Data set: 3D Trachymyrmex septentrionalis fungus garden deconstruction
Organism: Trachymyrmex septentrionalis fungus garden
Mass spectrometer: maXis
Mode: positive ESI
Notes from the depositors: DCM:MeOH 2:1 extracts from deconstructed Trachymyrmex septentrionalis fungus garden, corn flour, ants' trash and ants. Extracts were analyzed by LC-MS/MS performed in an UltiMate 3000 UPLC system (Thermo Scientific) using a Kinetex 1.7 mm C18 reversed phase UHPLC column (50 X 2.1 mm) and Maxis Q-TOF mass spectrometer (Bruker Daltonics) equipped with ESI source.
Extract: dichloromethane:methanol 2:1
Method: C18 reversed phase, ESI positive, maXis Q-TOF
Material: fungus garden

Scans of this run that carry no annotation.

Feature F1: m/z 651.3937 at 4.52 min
abundant (above 25% of base peak) | 651.390
less abundant (5-25%) | 97.067 114.056 134.062 137.072 140.071 145.026 147.046 148.063 150.085 159.090 161.122 177.059 178.051 181.107 202.105 232.129 233.169 261.158 263.125 275.198 279.208 299.072 301.107 301.195 307.115 319.058 323.185 330.171 343.046 353.106 393.208 523.300 622.026 633.384 649.372

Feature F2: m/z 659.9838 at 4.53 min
abundant (above 25% of base peak) | 177.055
less abundant (5-25%) | 145.028 178.058 265.148 325.103
low abundance (below 5%) | 102.055 116.073 123.119 131.080 179.054 190.057 190.121 201.118 202.077 214.054 236.049 253.077 272.184 286.992 291.095 291.132 341.113 351.222 352.098 379.169 380.730 409.178 416.078 434.272 439.177 442.137 542.329 560.060 602.039 616.222 657.998

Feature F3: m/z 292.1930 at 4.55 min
abundant (above 25% of base peak) | 102.094 145.050 202.108 216.122
less abundant (5-25%) | 113.062 117.064 123.116 144.064 145.101 151.116 159.071 162.075 172.030 173.142 181.103 184.166 186.103 187.107 193.149 203.111 204.118 206.071 214.114 221.123 223.080 227.144 228.124 229.127 231.110 233.121 241.153 245.148 246.133 246.155 258.170 258.204

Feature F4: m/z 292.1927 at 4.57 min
abundant (above 25% of base peak) | 202.107
less abundant (5-25%) | 101.027 102.093 123.119 135.082 140.142 143.092 145.051 151.110 159.066 189.095 203.112 206.109 216.121 224.047 227.143 230.098 245.147 272.260 284.182
low abundance (below 5%) | 97.066 98.065 103.104 105.056 110.073 128.111 135.118 144.066 149.087 169.099 170.080 178.100 223.138 258.166 269.092 275.197

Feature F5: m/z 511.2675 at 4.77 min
abundant (above 25% of base peak) | 387.214 403.210 511.266
less abundant (5-25%) | 95.088 95.898 99.087 103.056 121.101 130.052 147.045 152.034 155.082 158.100 175.153 177.088 194.121 198.065 211.147 222.184 228.135 269.097 291.156 318.272 339.232 341.219 364.221 365.189 369.203 373.168 383.181 404.208 477.287 481.255 495.265 509.237 509.309

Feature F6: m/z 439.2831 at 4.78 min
abundant (above 25% of base peak) | 268.191 269.195
less abundant (5-25%) | 109.101 135.095 149.132 152.102 166.125 170.128 171.076 184.130 185.131 194.189 198.114 201.131 202.105 204.033 207.083 212.127 213.088 222.184 227.138 236.164 237.164 245.151 251.140 254.179 255.144 255.181 263.141 267.171 279.227 284.177 285.187 300.185 376.281 394.301

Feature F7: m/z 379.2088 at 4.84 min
abundant (above 25% of base peak) | 247.094
less abundant (5-25%) | 122.055 123.118 127.036 184.103 202.109 211.156 222.152 228.121 245.149 248.098 261.109 279.121 321.239 379.206
low abundance (below 5%) | 117.002 131.007 144.063 147.091 160.039 169.084 178.053 190.097 216.120 234.082 235.043 243.050 247.060 271.208 280.128 281.129 291.079 302.114 311.941 370.103 377.197

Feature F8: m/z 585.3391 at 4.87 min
abundant (above 25% of base peak) | 216.123
less abundant (5-25%) | 123.117 159.066 202.107 217.124 298.200 324.216 349.204 353.231 371.213 372.220 558.013 585.333
low abundance (below 5%) | 97.071 99.046 102.093 113.058 115.040 144.067 160.072 213.124 226.200 228.124 242.137 257.113 263.069 299.082 325.222 331.184 350.196 352.190 369.195 383.212 393.960 563.315 583.312

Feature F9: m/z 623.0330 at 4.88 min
abundant (above 25% of base peak) | 477.989 540.006 558.016 623.032
less abundant (5-25%) | 289.942 331.955 351.958 393.969 413.976 415.973 455.987 457.984 475.993 478.988 541.008
low abundance (below 5%) | 269.936 287.948 290.928 291.939 311.946 329.957 333.948 353.957 373.963 395.968

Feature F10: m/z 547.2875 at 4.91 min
abundant (above 25% of base peak) | 193.082 547.291
less abundant (5-25%) | 111.042 131.090 135.083 158.120 174.056 177.112 184.072 185.105 202.077 205.082 209.114 222.154 245.068 246.105 254.181 261.147 271.171 275.094 277.176 291.055 298.208 309.102 347.144 359.169 399.234 408.125 443.233 444.241 459.239 473.255 493.998 506.345 545.276 545.359

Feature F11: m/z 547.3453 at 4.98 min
abundant (above 25% of base peak) | 363.162 529.335 547.346
less abundant (5-25%) | 305.160 364.167 471.327 489.342 530.337
low abundance (below 5%) | 115.007 122.098 128.111 133.092 162.069 163.097 189.135 201.130 202.109 223.087 224.037 225.159 229.118 288.157 291.147 301.122 307.167 345.159 349.192 365.161 383.183 490.360 494.009 530.274 531.345 532.342 545.256 545.378

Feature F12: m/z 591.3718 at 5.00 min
abundant (above 25% of base peak) | 573.363 591.373
less abundant (5-25%) | 407.189 574.364
low abundance (below 5%) | 103.043 113.094 127.075 133.084 146.098 191.125 200.073 201.143 205.128 234.097 240.168 267.135 301.116 318.175 334.077 349.185 350.143 350.192 365.172 367.965 408.194 515.357 516.364 533.364 575.362 589.344

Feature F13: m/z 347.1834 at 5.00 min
abundant (above 25% of base peak) | 347.181
less abundant (5-25%) | 102.086 114.061 135.071 145.053 152.072 153.091 155.039 160.077 175.111 186.095 188.138 189.126 195.068 199.114 202.112 203.110 206.027 207.104 209.059 225.173 226.181 227.098 228.136 247.086 251.072 268.089 270.103 271.162 272.088 279.195 300.886 313.179 314.106 330.170 331.202

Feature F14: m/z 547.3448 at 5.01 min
abundant (above 25% of base peak) | 363.161 529.335 547.345
less abundant (5-25%) | 364.165 530.337
low abundance (below 5%) | 305.157 365.170 471.332 489.340 531.344

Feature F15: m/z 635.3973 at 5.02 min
abundant (above 25% of base peak) | 635.398
less abundant (5-25%) | 451.217 617.386 618.392
low abundance (below 5%) | 103.040 109.107 138.097 166.089 173.131 187.147 239.136 258.161 259.162 273.140 277.195 279.119 289.188 293.179 349.204 350.022 362.285 365.157 379.201 383.180 394.083 402.241 420.153 452.224 559.384 577.398 578.400 605.029 619.397 620.403 633.287 633.399

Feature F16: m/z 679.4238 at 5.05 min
abundant (above 25% of base peak) | 679.423
less abundant (5-25%) | 661.413
low abundance (below 5%) | 140.070 351.211 495.238 496.235 621.414 662.418 663.416 677.416

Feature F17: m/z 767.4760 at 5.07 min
abundant (above 25% of base peak) | 767.476
less abundant (5-25%) | 749.470
low abundance (below 5%) | 133.084 143.123 147.046 175.106 177.052 191.135 199.153 201.122 241.118 251.097 257.191 277.173 280.142 283.124 291.203 299.150 326.221 334.197 336.207 339.167 347.196 351.211 368.219 379.123 380.311 396.241 410.251 509.309 536.343 583.285 701.403 709.478 750.467 765.482

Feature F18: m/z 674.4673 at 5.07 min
abundant (above 25% of base peak) | 103.040 133.088 177.112 185.098 473.255
less abundant (5-25%) | 103.076 104.043 111.119 131.073 147.068 175.100 178.116 191.095 201.126 207.125 208.127 221.133 230.093 235.116 245.088 261.112 265.156 284.183 333.204 349.167 351.195 363.215 364.283 365.193 367.177 385.198 474.266 628.421 661.393 671.325 672.358

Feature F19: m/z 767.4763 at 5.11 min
abundant (above 25% of base peak) | 767.476
less abundant (5-25%) | 749.467
low abundance (below 5%) | 103.042 133.091 177.117 191.094 215.138 235.111 245.127 263.190 279.133 313.133 317.173 319.199 333.202 347.166 349.115 355.195 367.175 377.266 451.256 453.182 457.224 481.298 506.246 531.300 583.290 584.290 709.471 710.458 750.472 751.463

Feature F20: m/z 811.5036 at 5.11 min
abundant (above 25% of base peak) | 811.505
low abundance (below 5%) | 112.121 133.085 147.065 160.093 177.059 177.115 184.086 209.084 209.120 213.123 224.038 259.093 259.119 276.129 302.152 317.173 321.205 328.254 333.203 339.139 349.171 349.196 350.203 351.214 381.158 400.167 411.202 425.256 487.349 501.302 569.344 627.329 753.509 793.485 794.495

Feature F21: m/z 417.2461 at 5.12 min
abundant (above 25% of base peak) | 103.041 133.085 186.106 233.073 347.178 417.245
less abundant (5-25%) | 109.106 119.072 161.098 167.077 173.082 177.111 182.069 189.122 190.156 199.037 201.101 202.106 210.118 214.145 227.148 268.150 282.187 295.054 298.149 324.085 333.202 353.219 361.111 367.184 398.130 400.151 408.328

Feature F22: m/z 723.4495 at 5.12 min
abundant (above 25% of base peak) | 723.447
less abundant (5-25%) | 333.207 355.182 365.193 721.444
low abundance (below 5%) | 103.042 183.111 188.074 201.110 223.139 235.125 283.166 286.140 289.184 324.217 326.117 361.240 367.108 379.162 379.209 399.173 411.252 412.236 413.264 415.194 433.315 492.147 497.318 517.259 529.695 552.298 571.269 622.019 705.462 706.453 708.498

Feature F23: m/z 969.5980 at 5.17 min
abundant (above 25% of base peak) | 367.180 659.385 660.386
less abundant (5-25%) | 141.105 201.128 329.185 347.184 349.172 367.106 368.189 369.189 385.185 386.198 414.234 495.268 496.267 513.136 515.215 661.393
low abundance (below 5%) | 143.118 165.091 186.106 229.209 271.081 293.201 310.176 331.157 333.178 351.159 361.198 387.220 482.249 495.226 497.284 688.278 966.562

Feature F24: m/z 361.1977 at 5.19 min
abundant (above 25% of base peak) | 361.198
less abundant (5-25%) | 109.103 125.997 184.135 202.108 228.122 233.162 258.084 285.180 329.171 345.145
low abundance (below 5%) | 111.077 123.115 130.066 145.049 149.107 173.093 185.064 190.163 193.102 211.075 229.179 233.024 249.109 271.151 272.100 290.120 303.123 305.134 310.228 324.215 333.192 339.204 341.082 346.157 351.917

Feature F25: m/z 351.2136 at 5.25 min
abundant (above 25% of base peak) | 211.094 351.211
less abundant (5-25%) | 109.105 213.096 217.116 286.992
low abundance (below 5%) | 102.096 121.105 130.101 141.075 146.067 147.126 149.067 151.042 153.014 155.003 157.078 159.120 183.112 184.077 188.087 202.118 203.114 209.072 210.057 212.097 218.079 223.096 237.205 245.076 249.972 265.961 273.097 277.144 334.214 349.172

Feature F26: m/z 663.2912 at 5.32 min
abundant (above 25% of base peak) | 333.204 337.274
less abundant (5-25%) | 334.206 335.218 337.236 338.276 349.199 350.202 355.185 367.178
low abundance (below 5%) | 123.119 147.115 155.010 234.975 247.094 263.235 336.224 339.278 347.179 348.184 351.203 369.189

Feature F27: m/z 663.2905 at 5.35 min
abundant (above 25% of base peak) | 261.110 333.205 334.207 335.219 337.234 337.272
less abundant (5-25%) | 262.112 336.223 338.237 338.273 349.197 350.199
low abundance (below 5%) | 233.115 317.204 339.241 351.209

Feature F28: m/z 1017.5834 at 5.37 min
abundant (above 25% of base peak) | 283.086 295.084 365.165 383.172
less abundant (5-25%) | 231.056 265.074 269.070 284.087 287.079 299.079 301.097 347.152 348.156 355.182 366.166 367.180 384.176 585.275 603.284 604.285 691.367 692.377
low abundance (below 5%) | 243.091 249.059 253.070 259.084 271.091 285.096 288.087 296.092 306.101 321.168 356.179 401.151 555.263 673.354

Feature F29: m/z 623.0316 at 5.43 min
abundant (above 25% of base peak) | 477.989 540.006 558.016 623.031
less abundant (5-25%) | 289.943 331.955 351.959 393.971 413.977 415.972 455.988 457.984 475.993 541.008
low abundance (below 5%) | 269.937 274.930 287.949 291.939 309.953 329.958 333.948 353.957 373.966 395.965 411.979 478.989

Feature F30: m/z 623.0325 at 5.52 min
abundant (above 25% of base peak) | 477.988 540.006 558.016 623.033
less abundant (5-25%) | 289.944 318.300 331.955 351.959 393.970 413.977 415.973 455.987 457.984 475.993 541.009
low abundance (below 5%) | 353.957 395.968 478.988

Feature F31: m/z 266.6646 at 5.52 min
abundant (above 25% of base peak) | 127.033 185.098 186.104
less abundant (5-25%) | 107.046 109.100 119.087 126.024 128.042 129.049 131.085 135.074 143.031 145.045 145.104 147.080 151.035 153.009 153.047 156.093 161.091 161.131 171.027 175.126 182.043 185.135 187.107 202.109 203.110 216.094 221.152 228.117 229.084 230.068 230.098 237.103 264.267

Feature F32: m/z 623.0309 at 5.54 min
abundant (above 25% of base peak) | 477.990 540.007 558.017 623.033
less abundant (5-25%) | 289.944 318.301 331.954 351.959 393.971 413.977 415.973 455.989 457.983 475.993 541.010
low abundance (below 5%) | 287.947 290.928 329.961 333.951 353.955 373.966 395.966 478.987 559.020

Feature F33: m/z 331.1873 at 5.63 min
abundant (above 25% of base peak) | 148.094 149.063 195.119 201.049 202.107 329.229 331.188
less abundant (5-25%) | 102.098 116.130 120.080 123.114 125.100 139.074 139.129 143.088 145.047 148.115 149.104 157.100 163.087 168.103 171.081 179.995 180.143 189.089 207.063 207.104 207.210 248.140 277.193 281.101 294.228 304.236 312.213 315.076 329.104

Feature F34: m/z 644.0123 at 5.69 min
abundant (above 25% of base peak) | 331.188 333.205 335.217
less abundant (5-25%) | 134.104 205.111 237.159 256.111 256.186 334.206 334.277 361.196 362.201 366.844 378.157 385.187 393.249 415.222 458.801 540.039 602.019 644.015
low abundance (below 5%) | 169.052 177.053 185.132 228.982 254.180 257.081 260.219 293.933 322.226 355.180 361.143 384.226 397.259 424.110 465.310

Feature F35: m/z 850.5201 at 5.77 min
abundant (above 25% of base peak) | 146.983 483.247 484.251 542.322 543.324
less abundant (5-25%) | 164.994 337.272 338.273 359.255 544.324
low abundance (below 5%) | 104.111 383.170 483.181 485.249 545.266

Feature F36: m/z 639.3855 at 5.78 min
abundant (above 25% of base peak) | 331.187
less abundant (5-25%) | 332.191 333.202
low abundance (below 5%) | 334.207

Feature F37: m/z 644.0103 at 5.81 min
abundant (above 25% of base peak) | 203.082 333.204 335.218
less abundant (5-25%) | 157.078 161.135 192.068 331.187 332.189 334.209 602.016
low abundance (below 5%) | 107.086 123.121 130.051 130.062 135.081 172.104 184.075 186.092 204.083 233.107 256.058 295.231 306.075 307.188 312.023 314.301 331.159 332.308 336.209 337.213 337.264 349.194 378.226 542.316 542.656 641.372

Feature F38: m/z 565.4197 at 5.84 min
abundant (above 25% of base peak) | 406.332 407.331
less abundant (5-25%) | 282.206 388.321 565.422
low abundance (below 5%) | 135.122 152.112 154.128 165.108 178.114 179.107 203.111 213.128 245.185 246.184 255.183 283.215 337.263 370.306 371.314 388.267 389.329 408.336

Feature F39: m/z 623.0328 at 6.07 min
abundant (above 25% of base peak) | 477.989 540.006 558.016 623.032
less abundant (5-25%) | 289.946 331.953 351.959 353.954 393.969 413.977 415.972 455.987 475.994 541.010
low abundance (below 5%) | 287.949 290.928 333.947 373.964 395.965 416.962 457.982 478.988 559.021

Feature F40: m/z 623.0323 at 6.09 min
abundant (above 25% of base peak) | 477.988 540.005 558.015 623.032
less abundant (5-25%) | 289.942 331.952 351.959 393.971 413.976 415.974 455.988 457.983 475.993 541.010
low abundance (below 5%) | 329.956 478.989 559.016
